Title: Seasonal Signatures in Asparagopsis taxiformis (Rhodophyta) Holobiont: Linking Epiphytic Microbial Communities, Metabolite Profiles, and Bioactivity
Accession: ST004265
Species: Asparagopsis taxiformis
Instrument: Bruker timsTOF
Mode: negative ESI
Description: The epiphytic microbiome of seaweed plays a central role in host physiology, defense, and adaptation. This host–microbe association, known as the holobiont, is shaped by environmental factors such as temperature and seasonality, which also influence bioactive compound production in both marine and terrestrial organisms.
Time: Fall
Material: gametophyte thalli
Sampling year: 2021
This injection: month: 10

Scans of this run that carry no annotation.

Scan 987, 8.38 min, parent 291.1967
221.1546=660 236.9129=999 238.9090=643

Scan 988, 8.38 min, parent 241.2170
241.2178=999

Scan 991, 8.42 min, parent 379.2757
126.9039=999

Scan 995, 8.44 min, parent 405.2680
389.2541=999 405.2674=373

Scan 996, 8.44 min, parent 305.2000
145.0681=170 203.0538=140 219.0876=693 289.1680=999 290.1690=246 305.1989=435

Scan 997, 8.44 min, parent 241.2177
241.2173=999

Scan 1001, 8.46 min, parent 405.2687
126.9067=119 388.8265=119 389.2564=999 405.2704=393

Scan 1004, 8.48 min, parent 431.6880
429.6920=68 431.6872=999

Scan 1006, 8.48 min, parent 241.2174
241.2175=999

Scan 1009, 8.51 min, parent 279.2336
279.2336=999

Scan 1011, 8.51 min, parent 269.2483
269.2481=999

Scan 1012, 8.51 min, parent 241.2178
241.2165=999

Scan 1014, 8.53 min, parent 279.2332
279.2345=999

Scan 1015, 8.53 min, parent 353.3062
335.2916=58 353.3060=999

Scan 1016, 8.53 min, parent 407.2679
389.2544=999 390.2597=257 405.1696=97

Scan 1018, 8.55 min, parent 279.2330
279.2326=999

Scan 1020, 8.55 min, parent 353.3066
335.2944=81 353.3069=999

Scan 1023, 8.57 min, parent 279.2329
279.2328=999

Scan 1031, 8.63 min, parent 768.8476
126.9050=999

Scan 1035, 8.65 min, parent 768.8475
126.9049=999 439.3078=14

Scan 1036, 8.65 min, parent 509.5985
126.9055=246 509.5996=999

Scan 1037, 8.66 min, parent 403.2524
403.2502=999

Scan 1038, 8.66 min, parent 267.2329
207.1669=408 267.2360=999

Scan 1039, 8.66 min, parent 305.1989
126.9021=120 219.0874=999 220.0862=120 289.1670=748 305.1974=555

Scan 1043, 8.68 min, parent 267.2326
267.2310=999

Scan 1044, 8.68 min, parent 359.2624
117.9270=210 359.2632=999

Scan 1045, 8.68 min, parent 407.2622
389.2246=89 389.2548=999 390.2582=291 391.2550=100 407.2653=621

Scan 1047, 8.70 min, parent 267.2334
206.1619=308 267.2323=999

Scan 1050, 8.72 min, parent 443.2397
112.9863=999 366.1747=671

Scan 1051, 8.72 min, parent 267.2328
267.2346=999

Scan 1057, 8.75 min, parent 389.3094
126.9050=999

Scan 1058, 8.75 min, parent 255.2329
255.2336=999

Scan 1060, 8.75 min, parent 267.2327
206.1650=424 267.2321=999

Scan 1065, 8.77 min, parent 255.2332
255.2334=999

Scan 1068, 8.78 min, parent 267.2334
206.1591=629 267.2300=999

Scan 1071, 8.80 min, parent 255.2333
255.2335=999

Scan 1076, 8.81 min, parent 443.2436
305.1986=999

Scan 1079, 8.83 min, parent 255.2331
255.2312=999

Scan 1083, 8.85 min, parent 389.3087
329.2765=754 329.2879=999

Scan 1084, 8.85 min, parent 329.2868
178.1083=24 311.2798=73 313.2524=35 329.2880=999

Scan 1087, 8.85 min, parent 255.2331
154.9443=99 255.2342=999

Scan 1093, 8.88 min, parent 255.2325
255.2331=999

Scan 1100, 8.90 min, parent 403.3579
403.2527=999

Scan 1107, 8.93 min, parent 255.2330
237.2231=7 255.2329=999

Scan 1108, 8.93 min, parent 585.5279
255.2330=999 256.2361=154

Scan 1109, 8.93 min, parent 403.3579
403.2867=999

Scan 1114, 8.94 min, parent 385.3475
126.9048=999

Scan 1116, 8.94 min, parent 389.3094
329.2822=999

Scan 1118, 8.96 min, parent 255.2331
237.2201=11 255.2328=999

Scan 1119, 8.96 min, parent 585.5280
255.2331=999 256.2365=126

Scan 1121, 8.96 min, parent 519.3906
473.3872=999

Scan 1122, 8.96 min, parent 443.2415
397.3414=999

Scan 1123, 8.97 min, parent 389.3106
256.2328=999

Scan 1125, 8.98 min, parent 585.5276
255.2329=999 256.2359=154

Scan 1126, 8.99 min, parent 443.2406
365.1638=999 425.1279=457

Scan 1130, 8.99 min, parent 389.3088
329.2866=999

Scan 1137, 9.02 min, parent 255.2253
223.1367=888 237.2183=999

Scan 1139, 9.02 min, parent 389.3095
345.0755=999

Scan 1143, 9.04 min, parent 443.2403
112.9859=999 346.9352=439

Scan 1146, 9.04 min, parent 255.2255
253.2173=999

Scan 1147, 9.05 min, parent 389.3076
329.2907=999

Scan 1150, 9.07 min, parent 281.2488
281.2482=999

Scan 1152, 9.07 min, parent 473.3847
471.2738=236 473.3863=999

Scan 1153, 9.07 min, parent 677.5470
126.9047=999

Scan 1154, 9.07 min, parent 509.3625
255.2314=999

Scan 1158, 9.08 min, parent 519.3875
467.2333=562 473.3824=999 474.3861=662

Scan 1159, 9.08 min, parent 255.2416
133.0412=999 237.2227=999

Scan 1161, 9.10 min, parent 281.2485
281.2485=999

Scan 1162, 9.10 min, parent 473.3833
126.9051=163 220.0937=155 457.3464=342 473.3862=999

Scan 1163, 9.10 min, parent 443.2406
112.9855=436 281.2487=999

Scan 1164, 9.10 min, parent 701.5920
126.9046=250 312.2910=194 313.2972=43 476.2763=66 496.2835=74 516.2886=43 641.5736=999 642.5727=553 643.5740=119 656.4212=50

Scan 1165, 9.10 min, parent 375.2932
281.2501=999

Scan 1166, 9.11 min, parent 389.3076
329.2890=999

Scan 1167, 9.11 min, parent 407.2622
388.8121=88 389.2536=999 390.2581=368 407.2643=315

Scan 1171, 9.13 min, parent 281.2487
103.0860=6 281.2484=999

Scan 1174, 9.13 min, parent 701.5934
126.9039=36 284.9909=35 312.2921=154 477.2736=38 595.7407=38 641.5717=999 642.5734=528 643.5822=84 655.4222=372 656.4238=139

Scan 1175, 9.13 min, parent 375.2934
281.2460=999

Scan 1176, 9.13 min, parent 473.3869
126.9059=177 473.3857=999

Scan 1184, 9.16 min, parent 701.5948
126.9057=208 305.0065=117 312.2892=200 641.5727=999 642.5771=451 642.6072=48 643.5751=215 655.4229=331 656.4202=129 657.4514=49

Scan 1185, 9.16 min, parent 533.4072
126.9052=507 457.3505=72 473.3832=999 474.3889=351 475.3880=115

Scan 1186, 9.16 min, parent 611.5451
126.9060=59 281.2485=999 282.2537=156 533.3500=44 534.3541=28

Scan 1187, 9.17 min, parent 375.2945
281.2516=999

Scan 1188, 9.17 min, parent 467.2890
389.2546=595 390.2563=176 391.2501=46 406.2863=52 407.2652=999 408.2697=220 409.2619=87 465.3149=17

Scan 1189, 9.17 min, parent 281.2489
205.3734=13 281.2487=999

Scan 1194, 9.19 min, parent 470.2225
126.9041=147 390.2553=480 391.2551=659 392.2632=154 407.2622=118 408.2683=999 409.2686=861 410.2664=128

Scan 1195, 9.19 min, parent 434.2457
289.0880=999

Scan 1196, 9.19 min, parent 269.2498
269.2484=999

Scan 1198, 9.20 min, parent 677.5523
126.9050=999

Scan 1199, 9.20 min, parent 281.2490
281.2490=999

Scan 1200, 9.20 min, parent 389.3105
268.2690=999 330.2939=975

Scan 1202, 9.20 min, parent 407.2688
153.9705=67 389.2552=999 390.2557=379 391.2419=93 407.2660=267

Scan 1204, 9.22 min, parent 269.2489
269.2494=999

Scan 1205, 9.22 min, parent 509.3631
126.9045=999

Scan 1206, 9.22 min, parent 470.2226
297.2373=134 389.2552=134 390.2614=999 391.2528=634 392.2530=250 408.2656=640 409.2668=601 410.2670=275 423.4166=163

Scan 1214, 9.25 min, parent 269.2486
269.2489=999

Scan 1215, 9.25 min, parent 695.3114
126.9061=416 410.2519=122 695.3082=999

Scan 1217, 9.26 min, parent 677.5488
126.9053=999

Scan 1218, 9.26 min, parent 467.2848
290.0896=16 389.2541=663 389.2843=17 390.2547=146 391.2537=53 407.2654=999 407.2898=31 408.2414=15 408.2679=310 409.2663=61

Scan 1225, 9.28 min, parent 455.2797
101.0612=784 126.9046=999 152.9686=62 195.1414=72 389.2525=101 390.2580=101 407.2680=79 408.2687=374 409.2475=82 409.2695=82

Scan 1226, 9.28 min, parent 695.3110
126.9051=859 695.3094=999

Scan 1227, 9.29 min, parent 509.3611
126.9057=926 363.1855=999

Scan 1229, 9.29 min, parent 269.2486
269.2484=999

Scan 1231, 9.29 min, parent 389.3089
329.2867=999

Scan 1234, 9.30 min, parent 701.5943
126.9050=79 305.0075=38 312.2924=48 313.2920=41 641.5721=999 642.5775=422 643.5499=61 643.5740=133 655.4175=42

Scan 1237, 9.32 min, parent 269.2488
269.2486=999

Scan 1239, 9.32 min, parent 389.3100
329.2897=999 333.2379=505

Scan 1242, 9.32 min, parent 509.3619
126.9072=999

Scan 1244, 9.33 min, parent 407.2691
126.9036=116 389.2551=999 390.2590=240 407.2652=275

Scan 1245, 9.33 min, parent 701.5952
126.9053=84 312.2914=62 641.5725=999 642.5717=454 643.5468=55 643.5748=216

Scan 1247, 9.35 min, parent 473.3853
457.3460=143 473.3847=999

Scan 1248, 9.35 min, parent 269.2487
269.2483=999

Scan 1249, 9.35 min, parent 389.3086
329.2897=999 330.2977=395 345.2776=437

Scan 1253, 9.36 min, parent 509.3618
126.9059=999 141.0725=707

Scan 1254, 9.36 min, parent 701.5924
126.9054=47 293.1795=39 312.2915=78 641.5399=65 641.5737=999 642.5774=565 643.5734=150 647.1907=47 656.4267=33

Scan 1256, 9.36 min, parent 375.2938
126.9045=999 298.8689=588

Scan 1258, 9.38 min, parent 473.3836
219.0878=195 407.2684=132 457.3554=178 473.3853=999

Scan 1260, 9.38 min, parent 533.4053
126.9050=182 201.0981=26 437.2277=27 439.7717=33 457.3463=47 473.0939=37 473.3853=999 474.3897=256 475.3870=68

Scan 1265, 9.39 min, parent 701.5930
126.9045=69 312.2908=65 476.2747=44 641.5720=999 642.5745=631 643.5311=32 643.5726=91
